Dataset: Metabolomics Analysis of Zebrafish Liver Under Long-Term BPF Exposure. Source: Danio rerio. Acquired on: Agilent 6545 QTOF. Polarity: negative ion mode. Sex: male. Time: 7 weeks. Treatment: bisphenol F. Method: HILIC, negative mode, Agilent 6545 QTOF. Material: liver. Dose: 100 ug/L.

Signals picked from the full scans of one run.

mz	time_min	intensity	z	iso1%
236.0	2.48	8.1e2	-	-
143.1	2.51	5.4e2	-	-
117.0	2.61	1.5e3	-	-
157.1	2.61	6.1e2	-	-
129.0	2.61	4.3e2	-	-
166.1	2.63	2.7e3	1	12
395.0	2.63	3.9e2	-	-
149.0	2.63	3.8e2	-	-
221.0	2.64	1.8e3	-	-
263.0	2.68	2.6e3	1	14
284.3	2.68	3.7e2	-	-
166.0	2.69	7.2e3	1	5
340.0	2.71	4.9e2	-	-
115.1	2.73	6.4e2	-	-
196.0	2.76	7.6e2	-	-
134.0	2.83	2.5e3	-	-
143.1	2.83	4.8e2	-	-
210.0	2.86	2.2e3	-	-
143.1	2.88	4.3e2	-	-
196.0	2.89	2.0e3	-	-
91.0	2.94	1.1e3	-	-
103.0	2.96	3.9e2	-	-
89.0	3.01	5.8e3	-	-
169.1	3.01	4.7e2	-	-
136.0	3.01	3.9e2	-	-
594.2	3.04	4.7e2	-	-
218.1	3.06	3.4e3	1	12
550.1	3.06	5.9e2	-	-
143.1	3.07	5.8e2	-	-
751.2	3.07	5.6e2	-	-
157.1	3.09	5.3e2	-	-
375.1	3.11	1.9e4	1	17
93.0	3.11	5.0e2	-	-
549.1	3.14	1.8e3	-	-
586.2	3.14	8.3e2	-	-
157.1	3.14	4.7e2	-	-
143.1	3.14	4.6e2	-	-
111.0	3.17	9.2e2	-	-
619.2	3.17	4.7e2	-	-
169.1	3.17	4.4e2	-	-
